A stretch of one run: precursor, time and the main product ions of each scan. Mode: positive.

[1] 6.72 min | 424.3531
No.,mz,rel. int.
1,85.0340,100
2,144.1069,16
3,147.1228,11
4,149.0991,20
5,151.0811,19
6,189.1314,20
7,191.1108,14
8,317.1797,11
9,335.1923,39
10,353.2040,25

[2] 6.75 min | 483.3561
No.,mz,rel. int.
1,107.0908,6
2,109.1058,6
3,145.1040,9
4,149.0991,8
5,165.0986,5
6,308.2968,34
7,309.3008,11
8,397.2737,8
9,463.2940,5
10,481.3308,100

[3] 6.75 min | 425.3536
No.,mz,rel. int.
1,81.0754,8
2,85.0342,38
3,109.1053,6
4,149.1004,100
5,150.1033,9
6,189.1319,29
7,203.1477,8
8,335.1936,12
9,353.2043,9
10,354.2064,7

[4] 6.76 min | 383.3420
No.,mz,rel. int.
1,107.0905,39
2,121.1065,35
3,133.1064,38
4,145.1057,97
5,147.1214,57
6,157.1054,100
7,159.1214,89
8,173.1376,43
9,213.1669,35
10,365.3228,45

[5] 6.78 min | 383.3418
No.,mz,rel. int.
1,109.1058,32
2,131.0899,35
3,133.1056,48
4,145.1053,91
5,147.1213,54
6,157.1049,100
7,159.1208,98
8,161.1371,39
9,199.1529,33
10,365.3225,47

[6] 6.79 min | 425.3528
No.,mz,rel. int.
1,85.0338,12
2,149.1003,100
3,175.1165,12
4,189.1311,50
5,201.1657,11
6,203.1449,15
7,309.2591,23
8,310.2642,12
9,355.2669,15
10,356.2694,11

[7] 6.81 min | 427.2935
No.,mz,rel. int.
1,85.0327,7
2,121.1055,7
3,149.1000,100
4,150.1034,6
5,159.1204,8
6,175.1158,12
7,189.1297,49
8,203.1461,10
9,424.3427,8
10,425.3447,8

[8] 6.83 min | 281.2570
No.,mz,rel. int.
1,81.0752,79
2,83.0918,38
3,93.0754,41
4,95.0909,100
5,107.0906,43
6,109.1059,65
7,119.0905,38
8,121.1061,50
9,133.1051,54
10,147.1211,40

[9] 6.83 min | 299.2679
No.,mz,rel. int.
1,81.0756,62
2,83.0912,46
3,95.0907,100
4,97.1066,41
5,107.0899,37
6,109.1066,59
7,121.1060,53
8,133.1053,46
9,135.1211,49
10,147.1212,43

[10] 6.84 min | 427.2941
No.,mz,rel. int.
1,121.1074,13
2,149.1004,100
3,150.1022,10
4,165.0954,18
5,175.1155,15
6,189.1304,28
7,203.1452,10
8,337.2082,16
9,355.2152,14
10,424.3406,8

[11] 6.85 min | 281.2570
No.,mz,rel. int.
1,81.0756,64
2,83.0915,38
3,93.0757,41
4,95.0909,100
5,97.1063,35
6,107.0900,44
7,109.1065,58
8,121.1066,46
9,133.1057,40
10,147.1205,36

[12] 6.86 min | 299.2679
No.,mz,rel. int.
1,81.0756,58
2,83.0916,44
3,93.0755,37
4,95.0908,100
5,107.0907,33
6,109.1057,63
7,121.1057,47
8,133.1062,38
9,135.1215,33
10,147.1212,32

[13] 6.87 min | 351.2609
No.,mz,rel. int.
1,98.9798,61
2,121.0349,26
3,123.0475,64
4,135.1225,25
5,151.0440,26
6,197.0478,26
7,274.0941,28
8,335.1700,37
9,337.2126,34
10,349.2390,100

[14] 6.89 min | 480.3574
No.,mz,rel. int.
1,86.1024,19
2,104.1120,64
3,125.0049,46
4,165.0954,13
5,166.0677,7
6,181.0300,33
7,184.0772,100
8,185.0797,7
9,205.1270,5
10,240.1037,33

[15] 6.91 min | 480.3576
No.,mz,rel. int.
1,86.1019,20
2,104.1121,57
3,125.0043,39
4,165.0946,22
5,166.0663,5
6,181.0301,38
7,184.0772,100
8,185.0811,5
9,231.1418,5
10,240.1033,31

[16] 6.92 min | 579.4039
No.,mz,rel. int.
1,141.0229,43
2,161.1364,11
3,187.1517,11
4,241.1977,22
5,255.2144,16
6,259.2094,11
7,367.3383,100
8,368.3417,24
9,385.3487,59
10,386.3514,18

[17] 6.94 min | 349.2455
No.,mz,rel. int.
1,93.0761,53
2,98.9823,100
3,116.9892,40
4,151.0816,54
5,190.9919,59
6,193.1259,48
7,217.0910,56
8,235.1010,42
9,291.1647,55
10,347.2200,45

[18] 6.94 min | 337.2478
No.,mz,rel. int.
1,123.0486,100
2,124.0529,7
3,137.0645,9
4,149.0653,4
5,163.0806,4
6,277.2198,7
7,305.2136,13

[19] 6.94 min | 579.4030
No.,mz,rel. int.
1,135.1215,10
2,141.0225,44
3,187.1529,12
4,241.1976,17
5,255.2147,16
6,259.2110,12
7,367.3383,100
8,368.3416,33
9,385.3487,59
10,386.3524,17

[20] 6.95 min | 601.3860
No.,mz,rel. int.
1,165.0947,39
2,199.0254,82
3,200.0271,8
4,217.0350,60
5,245.2283,9
6,264.2451,12
7,369.3523,10
8,425.3405,100
9,426.3441,34
10,427.3474,10

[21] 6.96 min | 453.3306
No.,mz,rel. int.
1,81.0773,11
2,95.0906,18
3,109.1047,12
4,115.0411,100
5,121.1048,11
6,135.1231,15
7,137.0649,13
8,159.1221,10
9,165.0950,21
10,361.2717,20

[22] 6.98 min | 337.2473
No.,mz,rel. int.
1,95.0909,10
2,109.1075,6
3,121.0716,5
4,123.0487,100
5,123.1194,6
6,124.0499,7
7,163.0778,7
8,305.2136,13
9,319.1921,5

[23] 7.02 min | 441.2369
No.,mz,rel. int.
1,107.0901,24
2,109.1066,35
3,133.1060,26
4,149.1000,69
5,159.1209,27
6,161.1365,26
7,165.0949,100
8,166.1011,27
9,189.1315,57
10,203.1116,27

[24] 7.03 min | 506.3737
No.,mz,rel. int.
1,86.1017,19
2,104.1116,69
3,125.0042,40
4,131.0742,5
5,135.1210,5
6,166.0672,4
7,181.0308,22
8,184.0776,100
9,240.1030,28
10,503.3275,5

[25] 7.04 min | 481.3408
No.,mz,rel. int.
1,86.1017,34
2,104.1110,57
3,125.0048,31
4,149.1003,28
5,165.0960,100
6,166.0999,24
7,184.0780,63
8,187.0417,28
9,224.0958,41
10,317.2508,75

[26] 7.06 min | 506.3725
No.,mz,rel. int.
1,86.1032,15
2,104.1119,57
3,125.0042,40
4,131.0756,25
5,181.0311,35
6,184.0769,100
7,185.0798,10
8,240.1030,33
9,503.3343,8
10,504.3474,8

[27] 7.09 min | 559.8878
No.,mz,rel. int.
1,59.0569,9
2,103.0807,19
3,117.0961,15
4,131.0750,100
5,175.1375,10
6,230.1214,11
7,347.1744,9
8,526.3444,95
9,526.8443,45
10,527.3509,12

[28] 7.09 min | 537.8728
No.,mz,rel. int.
1,93.0747,13
2,117.0959,15
3,131.0746,100
4,132.1057,25
5,175.1400,17
6,201.1017,15
7,230.1204,13
8,504.3299,76
9,504.8303,47
10,535.3281,19

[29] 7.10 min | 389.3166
No.,mz,rel. int.
1,95.0900,37
2,121.1067,41
3,133.1070,45
4,135.1214,58
5,147.1212,47
6,149.1369,35
7,161.1367,60
8,175.1537,43
9,215.1825,54
10,371.2966,100

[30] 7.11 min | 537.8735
No.,mz,rel. int.
1,103.0794,24
2,117.0952,17
3,131.0754,92
4,132.1062,27
5,162.9125,20
6,175.1362,19
7,184.0757,19
8,504.3304,100
9,504.8335,31
10,535.3574,27

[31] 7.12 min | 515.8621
No.,mz,rel. int.
1,117.0960,60
2,131.0746,71
3,201.0996,30
4,230.1172,29
5,482.3193,100
6,482.8187,35
7,513.3127,35
8,513.3563,77
9,514.3225,28
10,514.3616,44

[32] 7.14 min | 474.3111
No.,mz,rel. int.
1,109.1059,12
2,121.1055,13
3,131.0756,48
4,135.1194,18
5,165.0963,59
6,201.1025,18
7,230.1217,16
8,438.2906,100
9,438.7926,68
10,439.2968,21

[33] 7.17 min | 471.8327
No.,mz,rel. int.
1,131.0770,34
2,155.0129,15
3,165.0936,15
4,181.0824,13
5,191.1855,9
6,201.1031,14
7,205.1259,13
8,438.2906,100
9,438.7895,36
10,439.2931,12

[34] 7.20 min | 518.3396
No.,mz,rel. int.
1,117.0949,72
2,121.1034,37
3,433.2448,58
4,482.3177,34
5,489.3330,36
6,491.2879,45
7,515.3441,85
8,515.3713,100
9,516.3258,40
10,516.3757,74

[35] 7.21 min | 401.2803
No.,mz,rel. int.
1,135.1222,5
2,137.0649,5
3,149.1361,7
4,151.0795,100
5,152.0835,7
6,177.0966,5
7,189.0961,5
8,191.1110,34
9,192.1144,6
10,205.1258,12

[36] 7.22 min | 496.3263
No.,mz,rel. int.
1,109.1063,53
2,117.0960,56
3,124.0438,57
4,175.1385,51
5,331.2610,55
6,447.2584,64
7,467.3155,62
8,467.8106,74
9,493.2971,75
10,494.3613,100

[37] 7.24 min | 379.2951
No.,mz,rel. int.
1,111.0492,3
2,123.0486,100
3,124.0527,11
4,145.1046,4
5,149.0666,5
6,333.2780,8
7,353.2043,5
8,361.2764,15
9,377.2737,5

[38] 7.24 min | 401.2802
No.,mz,rel. int.
1,135.1220,6
2,147.1212,8
3,149.1024,5
4,149.1381,7
5,151.0804,100
6,152.0835,9
7,161.1344,5
8,177.0959,8
9,191.1107,38
10,205.1241,11

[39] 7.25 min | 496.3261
No.,mz,rel. int.
1,135.1197,48
2,165.0959,59
3,175.1449,47
4,331.1769,100
5,389.2173,71
6,447.2581,69
7,467.3156,59
8,479.3442,52
9,493.3050,67
10,494.3004,55

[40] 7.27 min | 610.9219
No.,mz,rel. int.
1,103.0802,15
2,117.0941,11
3,131.0743,100
4,175.1396,10
5,189.1145,13
6,311.2208,13
7,353.2593,11
8,577.3777,86
9,577.8838,31
10,609.4024,13

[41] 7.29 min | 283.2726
No.,mz,rel. int.
1,83.0913,57
2,93.0753,60
3,95.0908,56
4,97.0701,52
5,97.1068,44
6,107.0899,70
7,109.1057,44
8,121.1058,82
9,135.1213,100
10,149.1367,72

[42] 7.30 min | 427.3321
No.,mz,rel. int.
1,135.1214,5
2,151.0794,100
3,152.0831,8
4,165.0953,5
5,177.0960,4
6,191.1103,20
7,192.1134,3
8,205.1263,10
9,339.2240,7
10,357.2329,5

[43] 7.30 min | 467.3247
No.,mz,rel. int.
1,135.1274,3
2,151.0804,7
3,152.0813,4
4,193.1224,6
5,194.1307,7
6,315.2421,3
7,317.1902,4
8,317.2474,100
9,318.2523,22
10,465.2981,16

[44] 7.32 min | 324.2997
No.,mz,rel. int.
1,81.0759,73
2,91.0599,26
3,93.0750,32
4,95.0908,100
5,107.0902,28
6,109.1061,57
7,121.1069,25
8,133.1055,26
9,306.2832,94
10,307.2682,35

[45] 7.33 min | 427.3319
No.,mz,rel. int.
1,123.1213,5
2,135.1219,9
3,151.0801,100
4,152.0834,10
5,165.0948,7
6,177.0961,7
7,191.1108,20
8,205.1257,11
9,339.2246,12
10,357.2332,7

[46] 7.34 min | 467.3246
No.,mz,rel. int.
1,106.0692,10
2,125.1057,7
3,135.1229,8
4,151.0800,12
5,283.1804,6
6,317.2475,100
7,318.2487,26
8,464.3081,6
9,465.2996,43

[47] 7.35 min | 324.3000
No.,mz,rel. int.
1,62.0670,20
2,67.0610,30
3,81.0754,76
4,93.0753,30
5,95.0908,100
6,107.0905,21
7,109.1056,46
8,121.1062,19
9,306.2822,70
10,307.2697,25

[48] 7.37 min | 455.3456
No.,mz,rel. int.
1,95.0897,15
2,109.1053,13
3,115.0421,100
4,135.1210,12
5,151.0800,13
6,163.1551,12
7,165.0970,17
8,187.1535,11
9,363.2885,19
10,453.2672,15

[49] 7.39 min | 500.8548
No.,mz,rel. int.
1,131.0749,36
2,181.0877,5
3,192.0493,5
4,403.2300,9
5,447.3006,6
6,467.3115,100
7,467.8098,51
8,468.3156,9
9,498.3632,13
10,499.2570,5

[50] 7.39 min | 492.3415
No.,mz,rel. int.
1,103.0808,14
2,109.1059,12
3,131.0744,100
4,132.0797,14
5,165.0959,16
6,345.1907,15
7,403.2331,25
8,411.2493,16
9,461.2798,20
10,489.3177,15

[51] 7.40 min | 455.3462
No.,mz,rel. int.
1,95.0915,30
2,109.1039,26
3,115.0405,100
4,121.1080,20
5,145.1056,17
6,149.1006,20
7,159.1201,25
8,161.1391,16
9,165.0941,38
10,363.2905,20

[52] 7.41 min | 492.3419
No.,mz,rel. int.
1,103.0799,24
2,117.0962,27
3,131.0744,100
4,165.0941,16
5,175.1345,14
6,189.1191,16
7,255.1573,14
8,345.1879,19
9,385.2224,14
10,489.3164,16

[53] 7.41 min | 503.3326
No.,mz,rel. int.
1,103.0813,9
2,117.0964,17
3,131.0752,37
4,175.1373,13
5,201.0988,9
6,467.3098,100
7,467.8152,57
8,468.3069,10
9,500.3840,23
10,501.3884,19

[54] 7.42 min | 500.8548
No.,mz,rel. int.
1,103.0789,8
2,117.0953,7
3,131.0748,25
4,175.1359,7
5,230.1243,7
6,259.1404,8
7,467.3122,100
8,467.8139,48
9,468.3069,10
10,498.3605,17

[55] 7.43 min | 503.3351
No.,mz,rel. int.
1,103.0835,8
2,117.0984,8
3,131.0756,22
4,259.1403,8
5,467.2675,8
6,467.3100,74
7,467.8141,42
8,468.3150,14
9,500.3821,36
10,501.3550,100

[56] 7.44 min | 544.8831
No.,mz,rel. int.
1,103.0442,64
2,117.0941,100
3,157.1109,40
4,175.1333,64
5,433.2388,52
6,491.2868,77
7,508.3373,41
8,543.2952,50
9,543.3420,51
10,543.3715,66

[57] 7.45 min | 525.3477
No.,mz,rel. int.
1,104.1124,36
2,117.0953,20
3,175.1352,22
4,184.0773,100
5,313.1999,25
6,341.3049,22
7,447.2827,20
8,496.3313,20
9,496.8322,28
10,505.3041,22

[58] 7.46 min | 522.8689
No.,mz,rel. int.
1,115.0802,14
2,117.0967,23
3,175.1368,20
4,184.0771,100
5,233.1777,19
6,389.2128,21
7,447.2581,20
8,496.3354,26
9,521.2831,25
10,521.3483,19

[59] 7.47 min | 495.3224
No.,mz,rel. int.
1,119.0920,49
2,131.0737,83
3,135.1170,49
4,479.3600,48
5,493.3024,100

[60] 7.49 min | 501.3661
No.,mz,rel. int.
1,99.0860,11
2,157.1290,16
3,175.1372,17
4,208.1017,11
5,467.3101,15
6,467.8095,14
7,498.3637,21
8,499.3783,100

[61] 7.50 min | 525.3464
No.,mz,rel. int.
1,104.1114,38
2,175.1378,27
3,184.0764,100
4,331.2110,26
5,341.3041,23
6,389.2181,40
7,447.2588,33
8,496.3307,43
9,496.8333,27
10,505.2894,34

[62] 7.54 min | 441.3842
No.,mz,rel. int.
1,95.0909,63
2,121.1054,72
3,135.1214,62
4,149.1368,65
5,161.1366,78
6,163.1526,100
7,175.1519,61
8,203.1847,92
9,215.1838,62
10,229.1990,76

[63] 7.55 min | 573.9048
No.,mz,rel. int.
1,89.0633,11
2,103.0815,18
3,117.0952,43
4,131.0754,100
5,175.1367,25
6,233.1763,21
7,540.3549,90
8,540.8599,44
9,541.3666,15
10,571.3652,12

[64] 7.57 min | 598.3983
No.,mz,rel. int.
1,87.0497,40
2,99.0846,40
3,117.0962,100
4,131.0749,77
5,175.1367,59
6,233.1777,51
7,462.2714,50
8,477.2682,36
9,562.3727,48
10,569.3820,39

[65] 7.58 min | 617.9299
No.,mz,rel. int.
1,99.0873,32
2,103.0435,38
3,115.0777,29
4,117.0960,100
5,131.0759,39
6,175.1358,76
7,463.2552,35
8,521.2916,27
9,540.0038,28
10,614.4135,34

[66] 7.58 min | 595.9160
No.,mz,rel. int.
1,87.0495,39
2,103.0437,54
3,117.0962,100
4,131.0741,36
5,157.1089,29
6,157.1270,33
7,175.1375,80
8,233.1745,41
9,419.2298,24
10,593.3555,38

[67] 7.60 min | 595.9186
No.,mz,rel. int.
1,103.0459,39
2,117.0961,100
3,157.1080,39
4,175.1385,61
5,233.1785,49
6,361.1844,41
7,419.2285,56
8,477.2720,40
9,535.3107,47
10,593.3990,40

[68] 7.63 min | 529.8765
No.,mz,rel. int.
1,103.0775,6
2,117.0954,5
3,131.0742,33
4,175.1363,11
5,189.1173,6
6,389.2543,8
7,403.2350,6
8,496.3346,100
9,496.8346,48
10,497.3378,22

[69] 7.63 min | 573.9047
No.,mz,rel. int.
1,87.0491,46
2,115.0782,37
3,117.0951,100
4,161.0860,30
5,175.1368,84
6,375.2030,35
7,433.2375,63
8,491.2848,58
9,547.3636,44
10,549.3230,44

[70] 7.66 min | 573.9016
No.,mz,rel. int.
1,103.0430,50
2,108.0901,38
3,117.0963,100
4,157.1280,27
5,175.1378,46
6,375.2026,27
7,433.2396,30
8,491.2895,40
9,547.3634,30
10,549.3268,35

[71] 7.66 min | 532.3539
No.,mz,rel. int.
1,87.0509,14
2,99.0845,16
3,101.0993,12
4,117.0960,36
5,131.0757,48
6,175.1369,17
7,189.1153,13
8,496.3297,100
9,496.8350,69
10,497.3388,26

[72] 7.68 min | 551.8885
No.,mz,rel. int.
1,117.0596,100
2,117.0965,99
3,131.0740,37
4,133.0901,28
5,157.1251,35
6,175.1369,59
7,233.1781,40
8,331.2108,30
9,389.2154,41
10,447.2623,32

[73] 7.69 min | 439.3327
No.,mz,rel. int.
1,107.0905,18
2,119.0902,21
3,121.1056,20
4,133.1063,16
5,135.1204,23
6,147.1209,29
7,159.1214,17
8,165.0949,100
9,203.1837,29
10,205.1269,30

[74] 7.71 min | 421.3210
No.,mz,rel. int.
1,107.0920,10
2,109.1059,12
3,121.1048,13
4,147.1197,9
5,159.1206,9
6,165.0945,100
7,166.0982,12
8,177.0943,10
9,201.1667,12
10,205.1265,37

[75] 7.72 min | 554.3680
No.,mz,rel. int.
1,117.0580,52
2,117.0972,40
3,175.1363,57
4,389.2164,71
5,447.2603,69
6,447.2908,42
7,448.2607,35
8,505.2978,49
9,525.3494,100
10,525.8571,35

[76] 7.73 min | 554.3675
No.,mz,rel. int.
1,117.0586,96
2,117.0954,60
3,131.0758,55
4,175.1010,44
5,175.1376,75
6,389.2105,68
7,447.2581,59
8,505.3018,57
9,525.3539,96
10,525.8538,100

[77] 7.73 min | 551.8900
No.,mz,rel. int.
1,117.0592,54
2,117.0961,44
3,131.0741,43
4,175.1379,100
5,313.2031,45
6,389.2192,39
7,447.2574,74
8,505.2963,55
9,525.3616,58
10,525.8561,40

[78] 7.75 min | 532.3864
No.,mz,rel. int.
1,87.0477,14
2,117.0954,21
3,496.3289,40
4,496.8344,16
5,497.3332,16
6,530.3521,12
7,532.3908,100

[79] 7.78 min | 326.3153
No.,mz,rel. int.
1,62.0678,19
2,81.0764,20
3,83.0913,35
4,95.0905,38
5,97.1059,18
6,109.1058,19
7,121.1062,35
8,135.1207,28
9,308.2967,100
10,309.2835,63

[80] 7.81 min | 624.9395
No.,mz,rel. int.
1,103.0440,13
2,117.0959,30
3,157.1249,12
4,175.1379,25
5,233.1794,14
6,419.2281,17
7,477.2657,11
8,540.0048,11
9,622.0307,100
10,623.0344,13

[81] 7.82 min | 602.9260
No.,mz,rel. int.
1,87.0489,22
2,103.0438,61
3,117.0966,95
4,157.1274,24
5,175.1368,100
6,233.1776,37
7,433.2422,34
8,491.2823,24
9,549.3271,34
10,576.3849,25

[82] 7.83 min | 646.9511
No.,mz,rel. int.
1,99.0856,35
2,103.0438,43
3,117.0961,100
4,157.1295,26
5,175.1390,84
6,347.1741,31
7,405.2100,55
8,637.3696,32
9,643.4258,74
10,644.4210,31

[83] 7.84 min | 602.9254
No.,mz,rel. int.
1,87.0492,33
2,99.0860,26
3,103.0431,34
4,117.0955,100
5,157.1250,30
6,161.0852,32
7,175.1363,61
8,233.1768,37
9,433.2430,28
10,491.2849,32

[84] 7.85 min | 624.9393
No.,mz,rel. int.
1,103.0448,7
2,117.0964,19
3,175.1373,18
4,233.1788,7
5,419.2236,7
6,477.2707,9
7,540.0047,10
8,621.4125,9
9,622.0306,100
10,623.0316,20

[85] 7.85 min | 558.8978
No.,mz,rel. int.
1,103.0796,21
2,117.0957,19
3,131.0752,56
4,175.1375,12
5,447.2957,8
6,519.3130,9
7,525.2975,8
8,525.3527,100
9,525.8529,54
10,526.3629,20

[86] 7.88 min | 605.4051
No.,mz,rel. int.
1,99.0860,53
2,103.0459,78
3,117.0955,100
4,165.0932,55
5,175.1374,48
6,186.1268,44
7,233.1813,51
8,375.2010,56
9,433.2417,64
10,491.2801,47

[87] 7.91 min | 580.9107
No.,mz,rel. int.
1,117.0590,48
2,117.0965,100
3,131.0783,42
4,175.1367,100
5,389.2168,73
6,389.2538,43
7,447.2578,58
8,505.3001,43
9,554.3705,85
10,563.3420,41

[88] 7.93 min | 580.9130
No.,mz,rel. int.
1,117.0592,60
2,117.0951,100
3,175.0997,36
4,175.1362,98
5,389.2131,54
6,447.2531,51
7,505.2991,52
8,554.3770,67
9,554.8746,50
10,563.3403,59

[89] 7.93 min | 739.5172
No.,mz,rel. int.
1,86.1022,69
2,116.0748,48
3,117.0958,23
4,120.0855,64
5,233.1703,25
6,263.1424,99
7,459.3597,85
8,460.3611,34
9,737.4854,100
10,737.9900,73

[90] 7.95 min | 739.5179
No.,mz,rel. int.
1,86.1014,21
2,116.0759,18
3,117.0953,13
4,120.0855,21
5,175.1375,13
6,233.1704,9
7,263.1413,30
8,459.3592,28
9,737.4864,100
10,737.9890,87

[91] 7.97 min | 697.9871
No.,mz,rel. int.
1,87.0497,28
2,103.0450,32
3,117.0955,100
4,157.1099,30
5,157.1277,35
6,175.1375,89
7,233.1779,50
8,389.2520,27
9,694.4642,40
10,694.9677,35

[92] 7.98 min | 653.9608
No.,mz,rel. int.
1,87.0498,20
2,99.0847,20
3,108.0915,26
4,117.0947,100
5,131.0756,25
6,175.1371,78
7,233.1798,45
8,313.1976,22
9,535.3221,22
10,620.4119,26

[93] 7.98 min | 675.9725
No.,mz,rel. int.
1,87.0505,20
2,99.0844,19
3,103.0433,16
4,108.0898,19
5,115.0795,23
6,117.0958,100
7,157.1076,17
8,175.1362,69
9,233.1777,28
10,291.2190,16

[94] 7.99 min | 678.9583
No.,mz,rel. int.
1,115.0808,25
2,117.0963,100
3,157.1260,25
4,175.1364,62
5,233.1770,51
6,347.1684,26
7,389.2554,31
8,405.2144,28
9,521.2909,31
10,649.4361,32

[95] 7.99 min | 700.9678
No.,mz,rel. int.
1,117.0959,100
2,133.0902,37
3,157.1281,34
4,175.1368,79
5,186.1265,39
6,233.1776,43
7,333.1555,31
8,391.1973,31
9,623.3549,48
10,681.4037,46

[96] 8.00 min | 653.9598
No.,mz,rel. int.
1,99.0852,32
2,103.0430,42
3,115.0803,27
4,117.0955,100
5,175.1366,76
6,233.1807,37
7,419.2235,26
8,477.2711,32
9,535.3127,30
10,593.3507,31

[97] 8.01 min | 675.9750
No.,mz,rel. int.
1,87.0496,49
2,103.0435,49
3,117.0954,100
4,157.1250,36
5,175.1350,79
6,186.1286,39
7,233.1806,35
8,313.2019,36
9,637.3773,33
10,672.4537,48

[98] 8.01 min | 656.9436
No.,mz,rel. int.
1,103.0438,37
2,117.0967,100
3,175.1369,68
4,186.1276,30
5,233.1794,31
6,419.2223,43
7,477.2673,39
8,535.3099,45
9,593.3522,31
10,651.3893,38

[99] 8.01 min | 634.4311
No.,mz,rel. int.
1,87.0500,38
2,99.0847,36
3,103.0436,42
4,108.0901,39
5,115.0793,30
6,117.0965,100
7,157.1270,39
8,175.1364,88
9,491.2878,46
10,549.3254,50

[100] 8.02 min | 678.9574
No.,mz,rel. int.
1,99.0856,35
2,103.0428,34
3,117.0956,100
4,157.1080,33
5,175.1356,58
6,186.1268,33
7,233.1787,35
8,405.2137,33
9,579.3333,41
10,649.4368,32

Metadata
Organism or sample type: Mus musculus
Instrument: impact
Time: day 17 post-infection
Latitude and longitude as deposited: 32.84 N, 117.26 W
Health: healthy
Extract: 50% methanol
Method: LC-MS C18 positive ESI, maXis Impact
Infection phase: post
Treatment: uninfected control
Material: feces
Keywords: Chagas, fecal, Trypanosoma cruzi
Repository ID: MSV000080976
